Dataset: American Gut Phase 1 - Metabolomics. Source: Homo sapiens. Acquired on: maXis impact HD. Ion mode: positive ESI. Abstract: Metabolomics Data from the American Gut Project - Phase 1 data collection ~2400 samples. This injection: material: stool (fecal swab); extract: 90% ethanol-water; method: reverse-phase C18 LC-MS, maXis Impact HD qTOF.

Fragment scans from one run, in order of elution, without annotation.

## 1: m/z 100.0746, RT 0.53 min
Peak m/z | I
83.0460 | 0.08
84.0656 | 0.07
84.0797 | 0.15
86.0049 | 0.10
86.9727 | 0.07
100.0740 | 1.00

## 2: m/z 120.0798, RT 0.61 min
Peak m/z | I
78.9829 | 0.05
96.9908 | 0.10
103.0534 | 0.12
120.0786 | 1.00

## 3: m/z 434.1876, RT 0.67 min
Peak m/z | I
169.0924 | 0.08
172.0386 | 0.05
201.0715 | 0.10
239.1818 | 0.08
243.0875 | 0.07
264.1086 | 0.05
272.0848 | 0.05
274.8811 | 0.07
306.1346 | 0.09
324.1570 | 0.10
336.1480 | 0.05
344.1747 | 0.05
368.7884 | 0.07
434.1923 | 1.00

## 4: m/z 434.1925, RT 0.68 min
Peak m/z | I
148.0123 | 0.07
169.1002 | 0.09
201.0679 | 0.13
207.1008 | 0.08
211.1585 | 0.07
213.0667 | 0.08
230.1331 | 0.14
231.0920 | 0.07
257.1953 | 0.09
272.0172 | 0.08
364.9998 | 0.08
365.9596 | 0.07
379.0397 | 0.08
434.1882 | 1.00

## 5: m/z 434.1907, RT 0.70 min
Peak m/z | I
159.0561 | 0.08
198.1694 | 0.13
206.0479 | 0.09
221.0496 | 0.08
238.7651 | 0.08
253.0817 | 0.11
265.0837 | 0.10
275.0984 | 0.09
291.9372 | 0.09
323.1530 | 0.09
340.0848 | 0.08
365.0952 | 0.08
382.1984 | 0.08
434.1911 | 1.00

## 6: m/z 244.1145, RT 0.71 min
Peak m/z | I
117.0527 | 0.33
120.0826 | 0.11
127.0482 | 1.00
128.0500 | 0.10
141.0847 | 0.09
154.1210 | 0.11
166.0842 | 0.11
173.1340 | 0.13
175.9649 | 0.09
181.0856 | 0.11
216.9863 | 0.09
226.1249 | 0.08
228.9962 | 0.11
238.9958 | 0.11

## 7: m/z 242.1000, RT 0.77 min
Peak m/z | I
127.0234 | 0.07
127.0477 | 0.71
128.0538 | 0.18
153.0513 | 0.05
177.0808 | 0.11
178.1042 | 0.07
184.9797 | 0.06
204.9681 | 0.08
206.0904 | 0.08
224.1084 | 0.06
231.0221 | 0.07
236.9100 | 0.08
240.0818 | 0.06
242.0974 | 1.00

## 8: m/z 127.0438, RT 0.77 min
Peak m/z | I
81.0660 | 0.42
84.9341 | 0.31
84.9573 | 1.00
110.0209 | 0.64
113.9451 | 0.44
116.9679 | 0.25

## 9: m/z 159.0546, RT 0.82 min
Peak m/z | I
100.0742 | 1.00
106.9902 | 0.12
114.9714 | 0.03
118.0831 | 0.06
123.0407 | 0.03
128.9523 | 0.09
132.0864 | 0.04
134.9803 | 0.04
135.9432 | 0.06
140.0669 | 0.03
142.0824 | 0.12
146.9613 | 0.04
149.0274 | 0.03
159.0539 | 0.10

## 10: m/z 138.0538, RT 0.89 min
Peak m/z | I
94.0637 | 0.08
104.0301 | 0.08
113.9614 | 0.05
117.0851 | 0.08
119.9746 | 0.09
120.0446 | 0.05
121.0998 | 0.09
125.9727 | 0.07
126.0442 | 1.00
135.0497 | 0.35
138.0532 | 0.60

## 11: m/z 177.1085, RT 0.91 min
Peak m/z | I
81.0301 | 0.32
118.9239 | 0.50
119.0493 | 0.56
127.9988 | 0.44
147.9518 | 0.45
148.0368 | 0.55
149.0270 | 0.37
152.9573 | 0.44
154.9365 | 0.35
156.1076 | 0.58
158.9621 | 0.52
167.0397 | 1.00
171.9677 | 0.34
177.1124 | 0.48

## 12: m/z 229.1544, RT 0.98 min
Peak m/z | I
97.9684 | 0.17
112.0751 | 0.23
126.0892 | 0.19
132.0551 | 0.13
157.1042 | 0.20
158.0143 | 0.19
172.1094 | 0.20
184.1150 | 0.15
185.1457 | 0.13
186.9559 | 0.48
201.9715 | 0.14
211.0132 | 0.15
211.0679 | 0.17
229.1561 | 1.00

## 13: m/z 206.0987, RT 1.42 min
Peak m/z | I
118.0623 | 0.20
130.0656 | 0.04
132.0782 | 0.09
142.0633 | 0.07
143.0717 | 0.05
144.0773 | 0.11
146.0606 | 0.55
147.0629 | 0.11
158.9716 | 0.03
159.0908 | 0.06
182.1419 | 0.05
188.0707 | 1.00
189.0728 | 0.18
190.0805 | 0.03

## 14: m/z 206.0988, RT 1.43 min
Peak m/z | I
115.0561 | 0.06
118.0639 | 0.12
119.0682 | 0.04
132.0831 | 0.07
133.0807 | 0.03
144.0442 | 0.04
144.0838 | 0.08
146.0590 | 0.53
159.0851 | 0.04
170.0656 | 0.07
188.0702 | 1.00
189.0742 | 0.12
196.9141 | 0.03

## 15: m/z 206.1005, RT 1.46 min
Peak m/z | I
118.0654 | 0.10
142.0636 | 0.06
143.0720 | 0.05
144.0825 | 0.07
145.9276 | 0.03
146.0585 | 0.34
147.0628 | 0.03
159.0905 | 0.08
170.0585 | 0.03
188.0693 | 1.00
189.0721 | 0.22

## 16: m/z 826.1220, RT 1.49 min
Peak m/z | I
188.0706 | 0.54
205.1021 | 0.26
393.9728 | 0.19
474.7852 | 0.11
501.8986 | 0.10
540.0140 | 0.15
541.0284 | 0.09
549.7032 | 0.09
581.3434 | 0.12
602.9784 | 0.11
622.0355 | 1.00
623.0480 | 0.12
673.8969 | 0.16
793.0807 | 0.11

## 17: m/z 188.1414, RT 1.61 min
Peak m/z | I
85.0329 | 0.13
102.9630 | 0.11
115.0529 | 0.16
117.9317 | 0.10
122.9511 | 0.09
123.9435 | 0.11
129.0496 | 0.30
144.0780 | 0.58
146.0609 | 1.00
146.9641 | 0.09
156.0993 | 0.16
163.9377 | 0.27
181.9463 | 0.15
188.1410 | 0.64

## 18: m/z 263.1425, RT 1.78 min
Peak m/z | I
86.0947 | 0.03
103.0371 | 0.04
147.0246 | 0.03
219.1235 | 0.04
220.0790 | 0.03
261.1297 | 1.00
263.1385 | 0.37

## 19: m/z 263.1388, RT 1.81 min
Peak m/z | I
87.0941 | 0.03
115.8503 | 0.04
157.0831 | 0.03
205.9354 | 0.04
223.8933 | 0.03
228.9348 | 0.04
235.1012 | 0.05
245.0865 | 0.09
247.1128 | 0.04
261.0172 | 0.06
261.1294 | 1.00

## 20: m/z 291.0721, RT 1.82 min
Peak m/z | I
80.0578 | 0.04
133.0166 | 0.04
151.0287 | 0.04
160.8977 | 0.05
160.9893 | 0.04
165.0566 | 0.05
170.0924 | 0.05
177.0424 | 0.06
189.0352 | 0.04
205.0162 | 0.04
206.0150 | 0.04
275.1138 | 0.05
282.8366 | 0.04
289.0909 | 1.00

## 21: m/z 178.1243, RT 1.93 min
Peak m/z | I
86.0941 | 0.09
109.0621 | 0.10
113.0953 | 0.06
119.0481 | 0.11
120.0520 | 0.08
139.9600 | 0.05
153.9525 | 0.11
154.9412 | 0.05
178.1224 | 1.00

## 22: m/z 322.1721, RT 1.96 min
Peak m/z | I
124.0781 | 0.14
136.0743 | 0.29
164.0691 | 1.00
165.0725 | 0.11
182.0819 | 0.95
183.0827 | 0.16
206.1498 | 0.07
232.1182 | 0.06
238.8639 | 0.07
254.8736 | 0.07
303.1096 | 0.07
303.1404 | 0.26
303.3637 | 0.07
320.1673 | 0.12

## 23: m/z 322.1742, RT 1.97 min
Peak m/z | I
124.0739 | 0.15
136.0744 | 0.16
137.0827 | 0.07
164.0688 | 0.31
171.1363 | 0.05
182.0807 | 1.00
183.0859 | 0.12
184.0837 | 0.05
189.0383 | 0.05
247.1458 | 0.09
257.0999 | 0.07
258.8959 | 0.06
303.1405 | 0.21
320.2106 | 0.10

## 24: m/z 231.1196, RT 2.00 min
Peak m/z | I
86.0938 | 0.17
116.9827 | 0.09
119.0473 | 0.09
145.9967 | 0.06
156.1348 | 0.10
159.9397 | 0.07
175.1185 | 0.10
179.9475 | 0.07
186.9601 | 0.06
208.9491 | 0.06
213.0590 | 0.10
213.9680 | 0.09
214.0994 | 0.06
231.1191 | 1.00

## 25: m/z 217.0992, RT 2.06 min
Peak m/z | I
89.9387 | 0.08
118.9229 | 0.05
137.0959 | 0.07
142.0028 | 0.10
144.0827 | 0.39
145.0842 | 0.08
177.0070 | 0.09
177.0969 | 0.05
205.0520 | 0.06
217.1023 | 1.00

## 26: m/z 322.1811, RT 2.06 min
Peak m/z | I
84.0781 | 0.06
86.0950 | 0.06
124.0755 | 0.13
136.0761 | 0.16
140.0616 | 0.06
164.0686 | 0.75
182.0795 | 1.00
200.0996 | 0.07
201.0432 | 0.06
207.0531 | 0.06
247.0360 | 0.09
289.0736 | 0.06
295.9245 | 0.06
303.1442 | 0.10

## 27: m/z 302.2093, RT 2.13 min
Peak m/z | I
89.0581 | 0.41
133.0850 | 0.32
134.0873 | 0.04
177.1113 | 0.13
283.1756 | 1.00
284.1789 | 0.21
285.1821 | 0.04

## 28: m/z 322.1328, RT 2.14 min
Peak m/z | I
183.0819 | 0.03
261.1302 | 0.04
262.1335 | 0.09
263.1348 | 0.04
319.1356 | 0.07
319.8791 | 0.03
320.1377 | 1.00

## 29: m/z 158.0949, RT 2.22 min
Peak m/z | I
77.0112 | 0.05
101.9514 | 0.03
106.9891 | 0.04
107.9457 | 0.04
116.0665 | 0.07
117.9338 | 0.05
124.9669 | 0.05
124.9958 | 0.03
125.0535 | 0.07
142.0631 | 0.05
143.0711 | 0.11
144.0801 | 0.04
158.0954 | 1.00

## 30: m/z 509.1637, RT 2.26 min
Peak m/z | I
102.0546 | 0.11
124.0814 | 0.08
211.0952 | 0.10
231.1031 | 0.11
358.9437 | 0.10
377.2343 | 0.09
391.0862 | 0.10
415.1934 | 0.10
468.0911 | 0.10
489.1579 | 0.10
502.0315 | 0.09
507.1455 | 0.15
507.2067 | 0.13
509.1657 | 1.00

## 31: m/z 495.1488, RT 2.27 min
Peak m/z | I
153.0279 | 0.08
158.1132 | 0.15
189.0470 | 0.10
242.0347 | 0.07
253.1270 | 0.07
287.1470 | 0.09
303.0535 | 0.08
375.2019 | 0.16
409.2259 | 0.07
433.1384 | 0.08
444.2598 | 0.07
472.4192 | 0.08
492.2409 | 0.11
495.1465 | 1.00

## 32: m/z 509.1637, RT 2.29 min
Peak m/z | I
119.0456 | 0.09
121.0827 | 0.10
215.1364 | 0.10
216.1079 | 0.08
241.1655 | 0.08
243.1323 | 0.09
301.1582 | 0.08
341.1582 | 0.11
359.1330 | 0.08
365.4398 | 0.08
448.1916 | 0.08
506.2451 | 0.13
507.2719 | 0.09
509.1672 | 1.00

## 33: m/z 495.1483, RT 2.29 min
Peak m/z | I
143.0636 | 0.06
153.1008 | 0.07
198.8679 | 0.07
205.0273 | 0.06
225.0089 | 0.08
227.0890 | 0.07
281.0923 | 0.07
297.0914 | 0.07
375.2025 | 0.09
376.2036 | 0.06
389.0928 | 0.07
493.1554 | 0.10
493.2560 | 0.07
495.1461 | 1.00

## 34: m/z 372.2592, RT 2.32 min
Peak m/z | I
177.1103 | 0.19
184.9660 | 0.11
199.0996 | 0.10
210.0843 | 0.11
215.1363 | 0.18
221.1364 | 0.12
287.9850 | 0.11
309.0535 | 0.11
309.9967 | 0.14
318.7444 | 0.10
327.1968 | 1.00
328.2077 | 0.33
338.1493 | 0.11
372.2590 | 0.78

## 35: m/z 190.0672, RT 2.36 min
Peak m/z | I
117.0366 | 0.04
126.0425 | 0.10
133.0163 | 0.04
139.0518 | 0.25
144.0432 | 0.03
145.0194 | 0.03
146.0415 | 0.05
148.0567 | 0.08
161.0641 | 0.53
162.0669 | 0.02
163.0293 | 0.02
168.0532 | 0.03
181.0803 | 0.02
190.0670 | 1.00

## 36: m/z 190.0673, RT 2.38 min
Peak m/z | I
100.9849 | 0.03
117.0368 | 0.03
126.0448 | 0.07
135.0503 | 0.04
137.0255 | 0.03
139.0520 | 0.16
140.1209 | 0.03
144.0456 | 0.07
145.0149 | 0.03
152.0600 | 0.03
161.0633 | 0.30
168.0526 | 0.03
173.0701 | 0.04
190.0674 | 1.00

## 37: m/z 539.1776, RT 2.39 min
Peak m/z | I
173.0784 | 0.07
221.1931 | 0.11
223.1423 | 0.07
272.0406 | 0.06
332.1912 | 0.07
340.1482 | 0.08
356.1479 | 0.07
375.9667 | 0.08
419.2200 | 0.08
447.1046 | 0.07
521.1301 | 0.07
537.2120 | 0.12
537.2501 | 0.06
539.1769 | 1.00

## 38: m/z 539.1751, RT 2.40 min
Peak m/z | I
130.0489 | 0.06
241.0925 | 0.08
278.1661 | 0.06
357.8568 | 0.07
361.9518 | 0.07
375.1935 | 0.07
377.9828 | 0.07
419.2339 | 0.09
439.2473 | 0.07
505.1699 | 0.08
525.2170 | 0.09
525.9474 | 0.07
537.2029 | 0.14
539.1745 | 1.00

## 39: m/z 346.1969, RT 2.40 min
Peak m/z | I
82.0656 | 0.29
86.0937 | 0.60
89.0522 | 0.28
152.0750 | 0.36
169.9520 | 0.49
175.9135 | 0.27
177.1121 | 0.27
208.0796 | 0.33
213.0911 | 0.29
215.0524 | 0.28
229.2070 | 0.28
235.1194 | 0.26
327.1982 | 1.00
346.1950 | 0.42

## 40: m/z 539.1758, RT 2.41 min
Peak m/z | I
133.0975 | 0.05
209.0620 | 0.06
231.1131 | 0.05
239.0884 | 0.05
265.1051 | 0.04
357.1144 | 0.05
400.0447 | 0.05
419.2213 | 0.10
420.2293 | 0.08
432.2699 | 0.05
451.1788 | 0.04
523.2558 | 0.06
537.2401 | 0.07
539.1780 | 1.00

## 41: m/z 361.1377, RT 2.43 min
Peak m/z | I
84.0434 | 0.16
86.0939 | 0.09
128.0695 | 0.16
129.1030 | 0.11
160.0754 | 0.15
163.1131 | 0.10
206.0401 | 0.12
229.1123 | 0.16
243.1282 | 0.09
278.0236 | 0.09
286.1391 | 0.11
287.7388 | 0.10
343.1212 | 0.15
361.1361 | 1.00

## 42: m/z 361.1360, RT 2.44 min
Peak m/z | I
160.0740 | 0.10
171.1119 | 0.10
200.0326 | 0.10
204.0658 | 0.11
206.0342 | 0.15
210.0133 | 0.10
215.1032 | 0.11
245.1725 | 0.10
247.1619 | 0.10
254.0103 | 0.13
261.8737 | 0.13
291.0262 | 0.11
344.0641 | 0.10
361.1349 | 1.00

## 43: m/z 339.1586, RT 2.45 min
Peak m/z | I
120.0852 | 0.07
136.0739 | 0.23
138.0547 | 0.15
138.0910 | 1.00
139.1060 | 0.10
140.0694 | 0.08
164.0709 | 0.68
165.0716 | 0.17
166.0527 | 0.14
182.0793 | 0.34
258.1142 | 0.19
304.1175 | 0.29
322.1424 | 0.08
339.1632 | 0.15

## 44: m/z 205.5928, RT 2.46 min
Peak m/z | I
113.0347 | 0.06
115.0070 | 0.03
126.0437 | 0.08
139.0514 | 0.19
145.0164 | 0.11
161.0642 | 0.61
162.0707 | 0.06
163.0273 | 0.12
176.9737 | 0.03
181.0336 | 0.05
183.0787 | 1.00
189.0421 | 0.13
193.9783 | 0.03

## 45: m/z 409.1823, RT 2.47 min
Peak m/z | I
349.1846 | 0.10
407.1899 | 0.71
409.1824 | 1.00

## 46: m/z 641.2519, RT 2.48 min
Peak m/z | I
89.0577 | 0.13
133.0851 | 0.22
156.0109 | 0.09
177.1110 | 0.11
271.0310 | 0.11
371.2279 | 1.00
372.2318 | 0.18

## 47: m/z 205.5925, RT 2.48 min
Peak m/z | I
126.0426 | 0.06
127.0982 | 0.04
139.0504 | 0.19
143.0044 | 0.05
145.0156 | 0.15
148.0639 | 0.04
152.0563 | 0.05
161.0365 | 0.06
161.0633 | 0.82
163.0285 | 0.19
174.0729 | 0.06
181.0361 | 0.06
183.0774 | 1.00
189.0442 | 0.35

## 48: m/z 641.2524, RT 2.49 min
Peak m/z | I
89.0585 | 0.19
133.0847 | 0.22
156.0097 | 0.12
177.1119 | 0.10
271.0310 | 0.11
371.2273 | 1.00
372.2298 | 0.17

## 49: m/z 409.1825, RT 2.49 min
Peak m/z | I
349.1838 | 0.12
407.1891 | 1.00
409.1870 | 0.13

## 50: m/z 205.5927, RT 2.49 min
Peak m/z | I
100.9883 | 0.07
119.0020 | 0.10
126.0422 | 0.16
139.0512 | 0.33
145.0165 | 0.13
156.0096 | 0.12
161.0099 | 0.13
161.0635 | 0.53
163.0274 | 0.38
174.0653 | 0.09
181.0390 | 0.08
183.0772 | 1.00
184.0769 | 0.08
189.0419 | 0.35

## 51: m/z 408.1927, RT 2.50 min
Peak m/z | I
349.1838 | 0.53
350.1868 | 0.10
408.1922 | 1.00

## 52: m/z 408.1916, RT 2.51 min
Peak m/z | I
349.1827 | 0.56
350.1841 | 0.09
408.1924 | 1.00

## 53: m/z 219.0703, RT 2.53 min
Peak m/z | I
78.9598 | 0.05
126.0424 | 0.14
130.0465 | 0.06
139.0493 | 0.06
143.0003 | 0.08
146.0484 | 0.14
148.0565 | 0.11
159.0510 | 0.10
168.0553 | 0.11
177.0412 | 0.08
181.0622 | 0.10
190.0688 | 0.23
194.9341 | 0.09
219.0697 | 1.00

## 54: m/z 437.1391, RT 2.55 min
Peak m/z | I
147.1150 | 0.07
186.0880 | 0.07
197.0753 | 0.07
225.1063 | 0.07
241.0990 | 0.09
275.1716 | 0.07
290.1179 | 0.07
322.2112 | 0.07
347.1854 | 0.07
380.2039 | 0.07
423.2138 | 0.08
427.1802 | 0.12
435.2257 | 0.37
437.1377 | 1.00

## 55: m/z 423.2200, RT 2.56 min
Peak m/z | I
305.1556 | 0.05
363.1615 | 0.17
421.1672 | 1.00
423.2194 | 0.21

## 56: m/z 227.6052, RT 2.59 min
Peak m/z | I
89.0594 | 0.09
139.0520 | 0.24
145.0175 | 0.21
148.0569 | 0.06
161.0653 | 0.37
163.0283 | 0.27
174.0703 | 0.09
181.0361 | 0.06
183.0776 | 0.45
189.0427 | 0.23
196.0896 | 0.05
205.0902 | 1.00
206.0970 | 0.05
207.0532 | 0.25

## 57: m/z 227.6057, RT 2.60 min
Peak m/z | I
124.9906 | 0.06
139.0506 | 0.26
145.0177 | 0.19
161.0652 | 0.44
163.0277 | 0.15
174.0754 | 0.07
181.0404 | 0.06
183.0779 | 0.48
189.0411 | 0.28
196.0862 | 0.12
199.0863 | 0.05
205.0903 | 1.00
206.0888 | 0.07
207.0535 | 0.39

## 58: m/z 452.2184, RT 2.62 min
Peak m/z | I
393.2097 | 0.66
394.2137 | 0.11
452.2187 | 1.00

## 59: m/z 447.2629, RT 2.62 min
Peak m/z | I
87.0427 | 0.07
89.0583 | 0.26
103.0378 | 0.42
133.0855 | 0.36
147.0651 | 0.11
177.1110 | 0.14
191.0909 | 0.07
221.1384 | 0.05
235.1165 | 0.07
383.2293 | 0.06
393.2106 | 0.28
429.2323 | 1.00
430.2381 | 0.24
447.2609 | 0.10

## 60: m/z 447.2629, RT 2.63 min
Peak m/z | I
87.0427 | 0.12
89.0573 | 0.24
103.0376 | 0.43
131.0694 | 0.05
133.0851 | 0.33
147.0645 | 0.08
177.1112 | 0.14
191.0909 | 0.05
221.1384 | 0.05
235.1178 | 0.07
393.2083 | 0.24
429.2326 | 1.00
430.2349 | 0.20
447.2630 | 0.09

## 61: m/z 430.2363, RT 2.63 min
Peak m/z | I
87.0430 | 0.10
89.0579 | 0.80
103.0375 | 0.56
131.0682 | 0.08
133.0850 | 0.71
147.0646 | 0.11
177.1120 | 0.34
191.0914 | 0.07
221.1381 | 0.11
235.1170 | 0.14
383.2292 | 0.06
415.2534 | 1.00
416.2578 | 0.11
430.2368 | 0.08

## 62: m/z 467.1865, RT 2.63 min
Peak m/z | I
349.1848 | 0.04
407.1875 | 0.21
465.1940 | 1.00
467.1882 | 0.17

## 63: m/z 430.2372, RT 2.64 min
Peak m/z | I
87.0413 | 0.10
89.0582 | 0.98
103.0377 | 0.90
131.0690 | 0.12
133.0846 | 1.00
147.0629 | 0.20
175.0970 | 0.10
177.1128 | 0.48
191.0911 | 0.10
207.1228 | 0.17
221.1382 | 0.09
415.2528 | 0.88
416.2549 | 0.09
430.2355 | 0.18

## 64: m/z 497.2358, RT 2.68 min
Peak m/z | I
115.0047 | 0.01
233.0685 | 0.01
246.1354 | 0.01
256.0976 | 0.01
264.0309 | 0.01
286.1598 | 0.01
375.0036 | 0.01
386.4379 | 0.01
439.1945 | 0.01
451.0475 | 0.01
495.2343 | 0.01
495.2647 | 0.01
495.2927 | 0.01
497.2352 | 1.00

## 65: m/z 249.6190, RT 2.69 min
Peak m/z | I
89.0567 | 0.09
139.0499 | 0.13
145.0161 | 0.30
161.0643 | 0.33
163.0281 | 0.18
174.0714 | 0.08
183.0787 | 0.25
189.0430 | 0.35
205.0912 | 0.40
206.0955 | 0.07
207.0544 | 0.25
227.1038 | 1.00
228.1043 | 0.08
233.0703 | 0.43

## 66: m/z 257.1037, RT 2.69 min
Peak m/z | I
132.9533 | 0.06
133.0897 | 0.07
135.0466 | 0.05
138.0320 | 0.14
147.0377 | 0.49
160.0480 | 0.17
178.9992 | 0.10
182.0571 | 0.22
192.0130 | 0.06
204.0704 | 0.15
205.0129 | 0.09
235.0890 | 0.10
249.0411 | 0.15
257.1017 | 1.00

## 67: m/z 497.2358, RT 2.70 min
Peak m/z | I
321.1104 | 0.01
437.2336 | 0.03
438.2407 | 0.02
495.1766 | 0.01
495.2383 | 0.28
497.2356 | 1.00

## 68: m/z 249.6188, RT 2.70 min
Peak m/z | I
89.0598 | 0.10
126.0436 | 0.10
139.0526 | 0.12
145.0163 | 0.26
161.0656 | 0.31
163.0285 | 0.17
174.0708 | 0.12
183.0776 | 0.28
189.0431 | 0.34
196.0855 | 0.11
205.0910 | 0.27
207.0534 | 0.45
227.1039 | 1.00
233.0692 | 0.58

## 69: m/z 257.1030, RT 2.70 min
Peak m/z | I
89.0582 | 0.17
132.9566 | 0.05
137.0335 | 0.07
138.0328 | 0.29
147.0374 | 0.37
148.0422 | 0.07
160.0423 | 0.27
161.0410 | 0.05
182.0595 | 0.44
204.0696 | 0.15
205.0139 | 0.12
235.0913 | 0.21
249.0344 | 0.11
257.1036 | 1.00

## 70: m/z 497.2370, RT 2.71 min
Peak m/z | I
437.2355 | 0.12
495.2411 | 1.00
497.2371 | 0.16

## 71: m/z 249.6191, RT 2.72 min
Peak m/z | I
139.0511 | 0.13
145.0154 | 0.20
148.0572 | 0.14
161.0666 | 0.56
163.0257 | 0.46
174.0736 | 0.26
181.0382 | 0.18
183.0776 | 0.44
189.0431 | 0.37
205.0911 | 0.42
207.0519 | 0.29
227.1031 | 1.00
228.1101 | 0.13
233.0669 | 0.52

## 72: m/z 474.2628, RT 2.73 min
Peak m/z | I
87.0427 | 0.08
89.0581 | 0.56
103.0375 | 0.37
131.0691 | 0.06
133.0845 | 0.68
147.0637 | 0.09
175.0955 | 0.05
177.1118 | 0.31
191.0903 | 0.05
221.1383 | 0.12
235.1169 | 0.08
459.2807 | 1.00
460.2829 | 0.13
474.2630 | 0.06

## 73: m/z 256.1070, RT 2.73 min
Peak m/z | I
139.0487 | 0.07
145.0200 | 0.06
146.0393 | 0.11
159.0302 | 0.05
161.0644 | 0.10
168.0546 | 0.10
174.0701 | 0.08
183.0763 | 0.14
190.0679 | 0.05
205.0889 | 0.23
207.0554 | 0.13
227.1032 | 0.14
233.0685 | 0.07
256.1079 | 1.00

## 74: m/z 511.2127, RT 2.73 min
Peak m/z | I
393.2097 | 0.07
451.2149 | 0.17
452.2175 | 0.03
509.1324 | 0.03
509.2209 | 1.00
511.2135 | 0.47

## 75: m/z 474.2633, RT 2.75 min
Peak m/z | I
87.0424 | 0.19
89.0582 | 0.76
103.0373 | 0.78
131.0696 | 0.09
133.0849 | 0.90
177.1107 | 0.39
191.0874 | 0.09
221.1379 | 0.16
235.1180 | 0.13
265.1639 | 0.07
427.2590 | 0.08
459.2819 | 1.00
460.2787 | 0.14
474.2650 | 0.13

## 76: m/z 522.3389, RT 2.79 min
Peak m/z | I
89.0581 | 0.48
133.0850 | 0.54
134.0891 | 0.04
177.1117 | 0.22
221.1375 | 0.07
265.1650 | 0.03
271.1299 | 0.09
309.1901 | 0.04
459.2789 | 0.04
503.3060 | 1.00
504.3098 | 0.26
505.3107 | 0.06
520.3323 | 0.89
522.3353 | 0.06

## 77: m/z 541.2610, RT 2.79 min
Peak m/z | I
215.1316 | 0.01
271.1292 | 0.01
300.0831 | 0.01
371.2156 | 0.01
392.6746 | 0.01
442.4201 | 0.01
456.5022 | 0.01
539.2719 | 0.01
541.2621 | 1.00

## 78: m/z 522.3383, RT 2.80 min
Peak m/z | I
87.0423 | 0.04
89.0581 | 0.47
133.0851 | 0.48
134.0885 | 0.04
177.1112 | 0.22
221.1379 | 0.07
265.1643 | 0.04
271.1310 | 0.05
459.2807 | 0.03
503.3064 | 1.00
504.3112 | 0.22
505.3106 | 0.05
520.3329 | 0.92
522.3378 | 0.06

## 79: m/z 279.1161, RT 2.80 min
Peak m/z | I
89.0580 | 0.19
138.0341 | 0.24
146.0390 | 0.17
147.0382 | 0.45
160.0453 | 0.63
160.9919 | 0.21
168.0480 | 0.15
182.0597 | 0.40
193.0140 | 0.16
203.0708 | 0.22
204.0728 | 0.67
205.0121 | 0.26
234.0929 | 0.20
279.1185 | 1.00

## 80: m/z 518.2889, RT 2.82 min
Peak m/z | I
87.0423 | 0.10
89.0582 | 0.59
103.0374 | 0.30
131.0695 | 0.06
133.0849 | 0.60
147.0629 | 0.06
177.1116 | 0.26
191.0912 | 0.06
221.1388 | 0.09
235.1172 | 0.07
265.1638 | 0.06
503.3059 | 1.00
504.3091 | 0.16
518.2898 | 0.05

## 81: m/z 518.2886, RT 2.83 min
Peak m/z | I
87.0424 | 0.13
89.0582 | 0.70
103.0376 | 0.61
131.0692 | 0.13
133.0850 | 0.91
147.0650 | 0.12
177.1119 | 0.38
191.0922 | 0.08
221.1385 | 0.11
235.1168 | 0.11
415.2542 | 0.07
503.3062 | 1.00
504.3082 | 0.17
518.2904 | 0.14

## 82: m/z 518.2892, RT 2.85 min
Peak m/z | I
87.0412 | 0.23
89.0581 | 0.91
103.0381 | 0.90
131.0696 | 0.16
133.0846 | 1.00
175.0986 | 0.12
177.1118 | 0.50
191.0920 | 0.20
235.1204 | 0.15
279.1479 | 0.12
309.1921 | 0.13
503.3045 | 0.60
504.3102 | 0.12
518.2881 | 0.30

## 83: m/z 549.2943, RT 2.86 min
Peak m/z | I
87.0424 | 0.10
89.0583 | 0.84
103.0379 | 0.13
131.0694 | 0.05
133.0849 | 1.00
134.0884 | 0.08
177.1116 | 0.42
221.1376 | 0.16
265.1650 | 0.09
309.1914 | 0.06
495.2410 | 0.13
531.2634 | 0.08
547.3324 | 0.91
549.2942 | 0.06

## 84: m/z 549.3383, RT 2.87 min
Peak m/z | I
87.0422 | 0.08
89.0582 | 0.81
131.0690 | 0.05
133.0850 | 0.96
134.0880 | 0.06
175.0960 | 0.05
177.1117 | 0.56
221.1383 | 0.18
265.1648 | 0.08
309.1911 | 0.07
353.2174 | 0.06
503.3058 | 0.06
547.3323 | 1.00
549.3397 | 0.06

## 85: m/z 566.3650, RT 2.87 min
Peak m/z | I
87.0422 | 0.03
89.0581 | 0.38
133.0851 | 0.40
177.1113 | 0.15
221.1385 | 0.05
293.1428 | 0.04
547.3327 | 0.68
548.3351 | 0.18
549.3371 | 0.04
564.3591 | 1.00
566.3642 | 0.06

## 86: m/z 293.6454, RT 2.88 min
Peak m/z | I
145.0170 | 0.25
161.0635 | 0.22
174.0748 | 0.20
189.0428 | 0.38
196.0868 | 0.19
205.0922 | 0.18
207.0541 | 0.22
218.1001 | 0.17
233.0698 | 0.47
240.1112 | 0.18
249.1166 | 0.19
251.0797 | 0.37
271.1312 | 1.00
277.0967 | 0.41

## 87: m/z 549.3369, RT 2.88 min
Peak m/z | I
87.0424 | 0.05
89.0581 | 0.63
131.0696 | 0.05
133.0850 | 0.82
134.0889 | 0.05
177.1116 | 0.53
178.1152 | 0.05
221.1384 | 0.19
265.1642 | 0.10
309.1908 | 0.08
353.2168 | 0.05
503.3062 | 0.05
547.3332 | 1.00
549.3390 | 0.06

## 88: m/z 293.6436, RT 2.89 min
Peak m/z | I
145.0170 | 0.24
161.0655 | 0.18
163.0275 | 0.35
183.0787 | 0.14
189.0431 | 0.42
196.0860 | 0.11
205.0912 | 0.12
207.0541 | 0.39
218.0991 | 0.16
233.0691 | 0.52
249.1182 | 0.19
251.0799 | 0.24
271.1305 | 1.00
277.0972 | 0.31

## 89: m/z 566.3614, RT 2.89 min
Peak m/z | I
87.0426 | 0.04
89.0584 | 0.35
133.0851 | 0.36
177.1110 | 0.14
221.1389 | 0.04
547.3332 | 0.70
548.3361 | 0.17
549.3397 | 0.04
564.3594 | 1.00
566.3653 | 0.06

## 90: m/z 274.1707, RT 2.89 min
Peak m/z | I
80.0532 | 0.32
82.0012 | 0.07
89.0580 | 1.00
102.0659 | 0.32
111.0777 | 0.10
124.0802 | 0.15
133.0845 | 0.59
142.0894 | 0.09
146.0937 | 0.15
155.0500 | 0.10
155.1039 | 0.12
177.1116 | 0.73
186.9636 | 0.08
253.0829 | 0.07

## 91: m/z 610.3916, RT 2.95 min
Peak m/z | I
87.0427 | 0.03
89.0582 | 0.32
133.0849 | 0.31
177.1117 | 0.12
221.1378 | 0.03
591.3589 | 0.42
592.3631 | 0.12
593.3630 | 0.03
608.3856 | 1.00
610.3896 | 0.07
